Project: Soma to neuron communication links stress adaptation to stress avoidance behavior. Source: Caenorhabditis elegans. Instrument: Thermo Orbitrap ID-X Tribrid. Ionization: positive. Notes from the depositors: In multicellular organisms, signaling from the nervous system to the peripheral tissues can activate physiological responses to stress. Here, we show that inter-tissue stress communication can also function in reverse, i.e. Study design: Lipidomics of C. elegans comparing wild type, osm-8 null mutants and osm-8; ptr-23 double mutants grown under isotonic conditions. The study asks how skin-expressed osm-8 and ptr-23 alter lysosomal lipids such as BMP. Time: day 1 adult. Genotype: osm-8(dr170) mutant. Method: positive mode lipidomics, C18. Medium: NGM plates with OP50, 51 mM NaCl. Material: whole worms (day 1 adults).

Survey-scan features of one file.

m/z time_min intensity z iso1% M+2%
982.8181 19.57 1.5e5 - - -
449.3376 19.57 1.4e5 - - -
914.7229 19.60 7.6e5 1 67 -
888.7073 19.60 5.2e5 1 68 -
765.6799 19.60 3.3e5 - - -
741.6003 19.60 2.1e5 1 60 -
690.6393 19.62 5.2e5 1 56 -
828.7077 19.62 5.0e5 1 58 -
726.6760 19.62 4.3e5 - - -
968.8042 19.62 4.0e5 - - -
718.6708 19.62 3.1e5 1 38 -
752.6759 19.62 1.7e5 1 55 -
805.6314 19.62 1.6e5 - - -
888.7647 19.62 1.5e5 1 74 -
1013.8610 19.62 1.3e5 - - -
956.8031 19.62 1.1e5 - - -
684.6137 19.65 1.9e5 1 47 -
712.6453 19.65 9.7e4 - - -
864.7072 19.67 4.5e5 1 61 -
876.7072 19.67 4.3e5 1 63 -
996.7991 19.67 4.3e5 1 66 -
766.6825 19.67 1.1e5 - - -
676.6602 19.70 7.7e5 1 52 -
704.6916 19.70 5.6e5 - - -
968.7707 19.70 4.9e5 1 70 48
746.7384 19.70 3.5e5 - - -
858.6947 19.70 3.2e5 - - -
678.6763 19.72 2.4e5 1 56 -
744.6866 19.72 1.3e5 - - -
789.6795 19.75 1.0e6 - - -
846.7540 19.75 7.9e5 1 55 -
970.8192 19.75 5.2e5 1 53 -
902.7802 19.75 2.7e5 1 70 -
818.7209 19.75 1.9e5 - - -
892.7968 19.75 1.9e5 - - -
856.7275 19.75 1.0e5 - - -
831.6470 19.75 1.0e5 - - -
1046.8143 19.75 9.6e4 - - -
930.7541 19.77 5.7e5 1 65 27
813.6797 19.77 2.7e5 - - -
907.6785 19.77 2.2e5 1 78 -
1022.8146 19.77 1.4e5 - - -
876.7652 19.77 1.2e5 - - -
838.6917 19.80 8.3e5 1 58 -
1010.8147 19.80 6.0e5 1 62 -
966.7546 19.80 5.2e5 1 68 -
724.6450 19.80 4.5e5 1 49 -
1016.8038 19.80 2.9e5 1 66 -
666.6755 19.80 1.7e5 - - -
1097.9197 19.80 1.3e5 - - -
652.6239 19.80 9.9e4 - - -
890.7229 19.83 7.0e5 1 59 -
678.6395 19.83 5.9e5 1 43 -
984.7991 19.83 4.5e5 1 61 23
716.6550 19.83 3.1e5 1 69 -
706.6710 19.83 2.6e5 - - -
748.7176 19.83 2.1e5 - - -
793.6313 19.83 2.0e5 - - -
730.7072 19.85 1.0e5 - - -
779.6946 19.88 7.5e5 - - -
755.6157 19.88 4.0e5 1 55 -
820.7390 19.88 3.7e5 1 59 -
702.6760 19.88 2.1e5 - - -
996.8342 19.88 1.0e5 - - -
928.7950 19.88 1.0e5 1 69 -
921.6940 19.90 1.2e5 - - -
1019.8211 19.90 9.6e4 - - -
918.8117 19.93 3.6e5 1 69 -
890.7805 19.93 2.0e5 1 79 -
857.6632 19.93 1.6e5 - - -
450.3576 19.93 1.5e5 - - -
956.8273 19.93 1.4e5 - - -
998.8152 19.95 5.3e5 1 56 -
736.7177 19.95 3.9e5 - - -
872.7702 19.95 3.8e5 - - -
624.6290 19.95 3.5e5 1 43 -
893.7995 19.95 1.4e5 - - -
844.7228 19.95 1.3e5 - - -
742.6709 19.98 9.3e5 1 57 -
666.6397 19.98 8.1e5 1 54 -
933.6938 19.98 5.1e5 - - -
969.7675 19.98 3.6e5 - - -
807.6471 19.98 2.7e5 1 69 -
883.6786 19.98 1.8e5 1 48 -
707.6696 19.98 1.7e5 - - -
819.6472 19.98 1.6e5 1 72 -
926.7802 19.98 1.0e5 - - -
664.6603 20.00 6.3e5 1 65 -
738.6607 20.00 5.9e5 1 53 -
734.7386 20.00 5.3e5 1 47 -
908.7564 20.00 1.2e5 - - -
733.6816 20.03 8.2e5 - - -
675.6285 20.03 5.7e5 - - -
769.6315 20.03 5.3e5 1 61 -
692.6916 20.03 5.1e5 1 41 -
690.6758 20.03 3.6e5 - - -
647.6341 20.03 3.4e5 - - -
835.7560 20.03 2.6e5 - - -
794.7136 20.03 2.3e5 - - -
718.7070 20.03 1.4e5 - - -
932.8268 20.05 2.2e5 1 55 -
845.6624 20.05 1.7e5 - - -
878.7800 20.05 1.5e5 - - -
906.8114 20.08 2.3e5 1 69 -
1111.9349 20.08 2.1e5 - - -
1018.8185 20.08 2.0e5 - - -
944.8269 20.08 1.7e5 1 45 -
982.8181 20.08 1.7e5 1 69 -
871.6786 20.08 1.6e5 1 62 -
896.7562 20.08 1.5e5 - - -
870.7397 20.08 1.2e5 - - -
1024.8300 20.10 5.3e5 1 82 36
968.7705 20.10 4.4e5 - - -
897.6940 20.10 1.8e5 - - -
858.7428 20.10 1.7e5 - - -
661.6494 20.13 8.0e5 - - -
707.7105 20.13 7.7e5 - - -
933.7710 20.13 6.2e5 1 38 -
719.7025 20.13 5.9e5 - - -
718.6707 20.13 5.8e5 1 51 -
666.6395 20.13 3.1e5 - - -
909.6939 20.13 2.8e5 - - -
833.6627 20.13 1.5e5 1 60 -
903.7832 20.13 1.1e5 - - -
994.8198 20.15 5.0e5 1 68 -
998.8494 20.15 3.7e5 1 68 -
746.7021 20.15 2.8e5 1 50 -
988.8319 20.15 1.8e5 1 73 -
488.3946 20.15 1.5e5 - - -
921.8302 20.15 1.4e5 - - -
899.7892 20.15 1.3e5 - - -
400.3056 20.15 1.1e5 - - -
948.8577 20.15 1.1e5 - - -
859.6783 20.18 2.5e5 - - -
930.8112 20.18 2.5e5 1 55 -
960.7909 20.18 2.0e5 - - -
914.7805 20.18 1.4e5 - - -
924.7125 20.18 1.3e5 - - -
936.7128 20.18 1.1e5 - - -
506.3687 20.18 9.5e4 - - -
832.7201 20.20 8.3e5 - - -
371.3155 20.20 1.6e5 - - -
905.7990 20.20 1.6e5 - - -
1099.9345 20.20 1.2e5 - - -
970.8200 20.20 1.0e5 - - -
460.3632 20.23 4.7e5 - - -
1012.8305 20.23 3.5e5 1 74 -
1020.8347 20.23 2.2e5 - - -
922.7734 20.23 1.8e5 - - -
261.1485 20.23 1.1e5 - - -
996.8345 20.26 5.4e5 - - -
972.8017 20.26 4.7e5 1 65 -
886.7804 20.26 3.8e5 - - -
821.6630 20.26 3.4e5 1 54 -
730.7071 20.26 1.5e5 - - -
1000.8278 20.26 1.2e5 1 84 -
685.6100 20.28 4.3e5 - - -
982.8192 20.28 2.6e5 1 75 -
744.6862 20.28 1.8e5 1 53 -
928.7962 20.28 1.5e5 - - -
734.7022 20.28 1.5e5 - - -
721.6816 20.31 6.2e5 1 57 -
783.6471 20.31 5.8e5 1 65 -
885.6935 20.31 3.6e5 1 75 -
776.7490 20.31 2.7e5 - - -
920.8264 20.31 1.8e5 - - -
947.8457 20.31 1.4e5 - - -
1038.8459 20.31 1.1e5 1 98 -
562.3583 20.31 1.0e5 - - -
951.8202 20.33 3.6e5 - - -
847.6780 20.33 2.3e5 1 54 -
1008.8352 20.33 1.6e5 - - -
530.3686 20.33 1.3e5 - - -
1022.8501 20.33 1.2e5 - - -
946.8428 20.33 1.2e5 - - -
984.8007 20.36 7.7e5 1 72 -
901.8048 20.36 5.8e5 - - -
976.8325 20.36 4.9e5 1 96 -
872.7553 20.36 4.4e5 - - -
911.7094 20.36 4.4e5 1 81 -
835.6782 20.36 3.4e5 1 52 -
948.7830 20.36 2.8e5 - - -
520.3479 20.36 2.2e5 - - -
1026.8463 20.36 2.0e5 1 68 -
942.8113 20.36 9.9e4 - - -
1010.8501 20.38 5.8e5 1 59 -
913.8046 20.38 2.5e5 - - -
737.7214 20.38 1.6e5 - - -
560.3793 20.38 1.2e5 - - -
394.3526 20.38 1.1e5 - - -
418.3163 20.38 9.9e4 - - -
1097.9557 20.41 5.7e5 1 71 -
797.6628 20.41 5.4e5 1 61 -
984.8347 20.41 4.1e5 1 64 -
934.8409 20.41 1.6e5 - - -
720.7222 20.43 9.4e5 1 48 -
748.7174 20.43 8.9e5 1 43 -
675.6648 20.43 8.4e5 - - -
863.7887 20.43 8.4e5 - - -
804.7797 20.43 5.5e5 - - -
